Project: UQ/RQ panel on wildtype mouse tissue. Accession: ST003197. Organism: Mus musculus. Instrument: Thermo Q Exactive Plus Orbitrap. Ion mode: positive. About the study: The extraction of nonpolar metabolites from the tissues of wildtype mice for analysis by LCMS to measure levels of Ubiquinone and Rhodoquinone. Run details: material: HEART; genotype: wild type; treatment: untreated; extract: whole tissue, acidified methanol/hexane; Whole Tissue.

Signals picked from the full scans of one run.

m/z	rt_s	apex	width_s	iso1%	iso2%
948.746	391	1.5e4	6	-	-
814.650	391	1.3e4	8	-	-
776.577	391	1.3e4	7	-	-
811.563	391	1.3e4	14	-	-
746.559	391	1.3e4	82	-	-
902.699	391	1.2e4	11	-	-
891.692	392	2.8e4	105	71	-
918.712	392	2.3e4	20	-	-
871.733	392	2.0e4	22	-	-
791.547	392	1.8e4	12	-	-
643.366	392	1.6e4	22	-	-
792.573	392	1.5e4	23	-	-
820.598	392	1.2e4	16	-	-
648.466	392	1.2e4	33	-	-
889.664	392	1.2e4	3	-	-
953.706	392	1.2e4	10	-	-
693.461	392	1.6e4	7	-	-
726.465	392	1.2e4	17	-	-
727.457	393	1.3e4	3	-	-
753.506	394	1.5e4	12	-	-
949.657	394	1.4e4	6	-	-
886.690	394	2.0e4	4	-	-
624.593	394	1.7e4	4	-	-
647.471	395	1.8e4	31	-	-
952.822	395	1.3e4	3	-	-
959.722	395	1.3e4	14	-	-
695.638	395	1.2e4	33	-	-
681.491	395	2.3e4	55	-	-
865.697	395	1.5e4	7	-	-
796.519	395	1.5e4	6	-	-
928.718	395	1.2e4	13	-	-
636.598	396	2.0e4	8	-	-
639.412	397	1.2e4	30	-	-
813.620	397	1.2e4	4	-	-
670.624	397	2.1e4	38	-	-
941.709	397	2.1e4	6	-	-
624.600	397	1.7e4	13	-	-
861.619	397	1.7e4	10	-	-
931.692	397	1.5e4	8	-	-
751.520	397	1.4e4	38	-	-
777.575	397	1.3e4	20	-	-
605.413	398	2.6e4	77	21	-
694.633	398	2.3e4	34	-	-
967.665	398	1.8e4	10	-	-
707.475	398	1.6e4	15	-	-
811.577	398	1.5e4	5	-	-
855.657	398	1.3e4	8	-	-
699.411	398	1.1e4	7	-	-
886.704	399	2.4e4	62	-	-
970.726	399	1.3e4	12	-	-
799.568	399	1.2e4	7	-	-
901.673	399	1.2e4	10	-	-
635.461	399	1.8e4	22	-	-
723.506	399	1.8e4	58	-	-
642.507	399	1.6e4	25	-	-
898.772	400	2.1e4	5	-	-
905.612	400	1.6e4	7	-	-
618.628	400	1.2e4	35	-	-
753.498	400	1.5e4	10	-	-
949.653	400	1.3e4	9	-	-
817.447	401	2.5e4	4	-	-
774.446	401	2.2e4	38	-	-
857.659	401	1.5e4	25	-	-
801.608	401	1.4e4	4	-	-
731.422	401	1.4e4	47	-	-
659.513	401	1.2e4	30	-	-
959.735	401	1.2e4	4	-	-
771.627	401	1.1e4	3	-	-
977.856	402	1.9e4	9	-	-
699.397	402	1.8e4	15	-	-
969.730	402	1.5e4	6	-	-
957.767	402	1.3e4	4	-	-
916.697	402	1.1e4	4	-	-
982.795	402	1.9e4	9	-	-
770.741	402	1.6e4	7	-	-
776.573	402	1.4e4	59	-	-
762.561	402	1.1e4	25	-	-
815.648	402	1.1e4	17	-	-
981.795	403	2.6e4	10	74	-
716.548	403	1.5e4	9	-	-
683.639	403	1.5e4	31	-	-
611.602	403	1.3e4	9	-	-
842.679	403	1.2e4	10	-	-
810.562	403	1.2e4	6	-	-
918.698	403	1.8e4	7	-	-
639.408	403	1.3e4	10	-	-
813.604	403	1.2e4	4	-	-
652.627	404	2.0e4	16	46	-
732.543	404	1.5e4	13	-	-
793.572	405	1.5e4	25	-	-
914.728	405	1.5e4	9	-	-
970.740	405	1.3e4	9	-	-
887.692	405	1.2e4	7	-	-
929.751	405	2.4e4	9	-	-
611.354	405	2.0e4	90	-	-
952.820	405	1.3e4	10	-	-
861.611	406	1.4e4	11	-	-
840.679	406	1.1e4	3	-	-
799.583	407	1.2e4	9	-	-
787.593	407	1.1e4	28	-	-
872.753	407	1.1e4	11	-	-
660.493	407	1.5e4	79	-	-
918.712	407	1.5e4	4	-	-
797.546	407	1.1e4	14	-	-
927.818	408	1.6e4	6	-	-
716.554	408	1.6e4	62	-	-
803.595	408	1.1e4	14	-	-
963.723	408	2.3e4	7	-	-
619.427	408	1.8e4	12	-	-
693.471	408	1.7e4	7	-	-
676.447	408	1.7e4	7	-	-
941.739	408	1.7e4	6	-	-
889.661	408	1.4e4	17	-	-
898.748	409	2.3e4	6	-	-
908.672	409	1.8e4	6	-	-
915.704	409	1.7e4	19	-	-
951.665	409	1.7e4	4	-	-
699.405	409	1.5e4	9	-	-
670.418	409	1.4e4	6	-	-
619.437	409	1.4e4	6	-	-
845.607	409	1.3e4	9	-	-
989.724	409	1.2e4	7	-	-
933.673	410	2.4e4	6	-	-
677.466	410	2.4e4	14	-	-
693.462	410	2.1e4	20	-	-
817.471	410	2.0e4	13	-	-
602.524	410	1.9e4	9	-	-
965.713	410	1.9e4	14	-	-
753.511	410	1.6e4	22	-	-
969.740	410	1.3e4	6	-	-
687.388	410	1.2e4	8	-	-
862.603	410	1.2e4	25	-	-
802.597	410	1.1e4	25	-	-
954.741	410	1.1e4	4	-	-
788.605	410	1.1e4	7	-	-
649.432	410	2.5e4	37	-	-
651.442	410	1.6e4	14	-	-
652.447	410	1.3e4	9	-	-
990.734	410	1.2e4	15	-	-
940.256	411	1.3e4	8	-	-
964.715	412	1.9e4	13	-	-
639.418	412	1.6e4	6	-	-
721.500	412	1.5e4	13	-	-
926.809	412	2.0e4	4	-	-
762.558	412	1.3e4	37	-	-
699.410	412	1.1e4	13	-	-
810.550	413	1.5e4	15	-	-
767.532	413	1.3e4	71	-	-
837.243	413	2.7e4	4	42	-
940.755	413	2.3e4	12	-	-
683.433	413	1.7e4	31	36	-
927.246	413	1.2e4	7	68	-
721.489	413	1.2e4	7	-	-
914.746	414	2.3e4	7	-	-
791.548	414	2.1e4	24	-	-
951.683	414	1.8e4	15	-	-
836.573	414	1.3e4	8	-	-
817.594	414	1.2e4	15	-	-
925.722	415	1.7e4	9	-	-
892.699	415	2.0e4	11	-	-
865.684	415	1.4e4	15	-	-
957.799	416	2.5e4	11	-	-
827.723	416	2.1e4	5	62	-
874.263	416	2.0e4	9	-	-
875.266	416	1.8e4	7	57	-
642.512	416	1.7e4	79	-	-
839.643	416	1.2e4	8	-	-
843.701	416	2.6e4	10	63	-
907.651	416	2.5e4	4	-	-
649.438	416	2.4e4	7	64	-
941.722	416	1.9e4	7	-	-
727.462	416	1.7e4	26	45	-
760.578	416	1.6e4	20	-	-
704.514	416	1.4e4	38	-	-
792.587	416	1.4e4	7	-	-
748.548	416	1.3e4	26	-	-
757.466	416	1.3e4	33	-	-
788.598	416	1.2e4	7	-	-
841.662	416	1.2e4	6	-	-
914.736	417	2.0e4	10	-	-
915.718	417	1.8e4	2	-	-
841.680	417	1.5e4	17	-	-
801.602	417	1.4e4	4	-	-
882.660	417	1.4e4	5	-	-
846.623	417	1.2e4	70	-	-
749.539	418	1.1e4	32	-	-
661.489	418	1.1e4	9	-	-
983.815	418	1.6e4	4	82	-
721.499	418	1.5e4	5	-	-
978.849	419	1.4e4	7	77	-
659.524	419	1.2e4	5	-	-
881.634	420	2.1e4	10	-	-
887.710	420	1.8e4	20	-	-
799.582	420	1.6e4	10	-	-
732.551	420	1.6e4	41	-	-
967.685	420	1.3e4	6	-	-
643.372	420	1.3e4	15	-	-
837.587	420	1.1e4	3	-	-
958.783	420	1.1e4	10	-	-
710.513	421	1.5e4	24	-	-
